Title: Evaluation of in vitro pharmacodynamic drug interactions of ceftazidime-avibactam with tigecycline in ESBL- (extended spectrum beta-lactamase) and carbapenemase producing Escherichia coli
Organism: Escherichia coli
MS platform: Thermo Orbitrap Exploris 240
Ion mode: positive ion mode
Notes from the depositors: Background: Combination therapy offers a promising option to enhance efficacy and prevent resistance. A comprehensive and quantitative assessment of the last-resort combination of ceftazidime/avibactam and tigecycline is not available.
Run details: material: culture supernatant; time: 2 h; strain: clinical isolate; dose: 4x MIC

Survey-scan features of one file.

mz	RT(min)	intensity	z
254.150	1.69	1.0e6	-
486.264	1.69	1.0e6	-
385.245	1.69	1.0e6	-
588.306	1.69	9.3e5	-
418.198	1.69	9.0e5	-
249.123	1.69	9.0e5	-
406.234	1.69	8.8e5	-
380.158	1.69	8.0e5	-
367.186	1.69	7.6e5	-
299.160	1.69	7.4e5	-
311.160	1.69	7.3e5	-
84.043	1.69	7.0e5	-
223.108	1.69	6.8e5	-
464.239	1.69	6.2e5	-
207.149	1.69	6.2e5	-
211.108	1.70	5.1e6	-
620.365	1.70	4.3e6	1
201.123	1.70	3.4e6	-
572.365	1.70	2.9e6	1
183.113	1.70	2.8e6	-
443.323	1.70	2.6e6	-
782.501	1.70	2.5e6	-
669.417	1.70	2.5e6	1
570.313	1.70	2.1e6	-
228.134	1.70	2.1e6	-
60.044	1.70	1.9e6	-
685.449	1.70	1.8e6	-
408.213	1.70	1.7e6	-
455.323	1.70	1.6e6	-
235.108	1.70	1.4e6	-
187.108	1.70	1.3e6	-
592.345	1.70	1.3e6	-
287.160	1.70	1.3e6	-
228.417	1.70	1.2e6	-
618.352	1.70	1.2e6	-
219.149	1.70	1.2e6	-
233.095	1.70	1.1e6	-
657.418	1.70	1.1e6	-
337.223	1.70	1.1e6	-
231.113	1.70	1.1e6	-
310.212	1.70	8.7e5	-
478.255	1.70	7.1e5	-
181.097	1.72	6.8e6	-
412.223	1.72	6.2e6	-
210.135	1.72	5.5e6	-
489.274	1.72	5.4e6	1
229.118	1.72	3.1e6	-
126.055	1.72	2.0e6	-
452.277	1.72	1.7e6	-
552.375	1.72	1.5e6	1
482.297	1.72	1.3e6	-
475.257	1.72	9.0e5	-
443.250	1.72	8.5e5	-
185.092	1.73	7.0e6	-
227.103	1.73	6.5e6	-
276.134	1.73	2.0e6	-
171.149	1.73	1.3e6	-
169.134	1.73	1.0e6	-
406.197	1.75	5.8e6	1
382.140	1.75	4.1e6	1
209.092	1.75	3.5e6	-
768.522	1.75	2.1e6	1
643.438	1.75	1.5e6	-
784.554	1.75	1.4e6	1
247.193	1.75	1.2e6	-
655.438	1.75	1.1e6	-
303.155	1.75	1.0e6	-
364.129	1.75	1.0e6	-
783.541	1.75	8.7e5	-
330.229	1.75	6.4e5	-
688.504	1.75	6.3e5	-
626.318	1.75	6.3e5	-
470.297	1.76	1.1e6	-
881.606	1.76	1.0e6	1
650.375	1.76	9.4e5	-
756.522	1.76	8.7e5	-
226.119	1.76	8.0e5	-
263.150	1.76	6.9e5	-
385.197	1.78	6.7e6	1
290.113	1.78	2.6e6	-
246.183	1.78	1.6e6	-
129.066	1.78	1.2e6	-
351.155	1.78	9.5e5	-
156.113	1.78	9.0e5	-
245.176	1.78	7.9e5	-
247.190	1.78	7.7e5	-
360.196	1.78	7.5e5	-
383.229	1.78	6.4e5	-
560.401	1.79	1.8e6	1
459.260	1.79	1.5e6	1
369.165	1.79	1.4e6	1
245.194	1.79	1.4e6	-
629.375	1.79	1.2e6	1
516.339	1.79	1.1e6	-
220.118	1.79	1.1e6	-
175.108	1.79	8.7e5	-
573.349	1.79	6.7e5	-
615.359	1.79	6.2e5	-
429.234	1.79	6.0e5	-
88.112	1.81	4.4e6	-
604.337	1.81	2.1e6	1
483.260	1.81	7.2e5	-
176.092	1.81	7.2e5	-
360.159	1.83	5.8e6	1
150.058	1.83	3.7e6	-
90.055	1.83	2.9e6	-
192.102	1.83	1.4e6	-
227.082	1.84	3.0e6	-
510.328	1.84	1.7e6	1
602.285	1.84	1.5e6	1
272.160	1.86	3.7e6	1
489.274	1.86	2.2e6	1
122.073	1.86	2.0e6	-
149.107	1.86	1.7e6	-
179.118	1.86	1.5e6	-
419.181	1.86	1.4e6	-
167.118	1.86	1.3e6	-
475.258	1.86	7.5e5	-
125.107	1.86	7.4e5	-
352.132	1.86	7.1e5	-
137.107	1.87	2.9e6	-
267.170	1.87	7.7e5	-
101.107	1.89	1.9e6	-
473.276	1.90	2.8e6	1
463.289	1.90	2.2e6	1
323.139	1.90	2.1e6	1
195.076	1.90	1.9e6	-
317.134	1.90	1.8e6	1
212.103	1.90	1.3e6	-
479.263	1.90	1.2e6	1
691.450	1.90	1.2e6	1
400.255	1.90	1.1e6	-
315.211	1.90	8.8e5	-
539.318	1.90	8.3e5	-
122.096	1.92	5.4e6	1
105.070	1.92	4.4e6	-
302.113	1.92	2.0e6	-
492.290	1.92	1.1e6	-
341.190	1.92	9.9e5	-
568.333	1.92	7.8e5	-
434.240	1.92	7.6e5	-
564.302	1.92	7.2e5	-
320.124	1.93	6.0e6	1
487.312	1.93	2.2e6	1
562.250	1.93	7.9e5	-
521.296	1.93	6.7e5	-
378.144	1.93	6.1e5	-
245.149	1.95	7.2e6	1
227.103	1.95	4.9e6	-
378.238	1.95	1.2e6	1
590.330	1.95	1.2e6	-
251.157	1.95	1.1e6	-
507.242	1.95	1.1e6	1
519.244	1.95	8.3e5	-
469.229	1.95	6.9e5	-
231.162	1.95	6.3e5	-
473.297	1.97	1.4e6	1
582.312	1.97	1.4e6	-
503.217	1.97	7.6e5	-
571.353	1.97	6.9e5	-
584.365	1.98	6.3e6	1
782.537	1.98	1.8e6	-
175.086	1.98	9.7e5	-
244.202	1.98	7.7e5	-
340.187	2.00	4.7e6	-
471.245	2.00	2.9e6	1
251.141	2.00	1.2e6	-
305.171	2.00	1.2e6	-
374.228	2.00	1.1e6	1
681.417	2.00	9.3e5	1
558.349	2.00	9.2e5	-
231.162	2.00	8.3e5	-
201.160	2.00	7.8e5	-
399.260	2.01	1.2e6	-
440.181	2.03	1.5e6	1
587.384	2.03	1.0e6	-
346.143	2.03	7.8e5	-
298.176	2.03	7.7e5	-
321.112	2.03	6.2e5	-
226.119	2.04	8.6e5	-
273.127	2.06	1.9e6	-
323.139	2.06	1.8e6	1
97.076	2.06	1.1e6	-
215.139	2.07	7.6e6	-
199.180	2.07	7.1e6	1
588.432	2.07	6.2e6	1
659.470	2.07	4.7e6	1
671.470	2.07	4.4e6	1
86.095	2.07	2.9e6	-
575.421	2.07	2.1e6	-
371.207	2.07	9.7e5	-
366.236	2.09	3.6e6	-
709.483	2.09	2.9e6	1
719.470	2.09	1.5e6	1
339.166	2.09	8.2e5	-
608.401	2.09	7.1e5	-
725.457	2.09	6.4e5	-
293.113	2.11	3.9e6	1
120.081	2.11	1.9e6	-
314.171	2.11	1.3e6	-
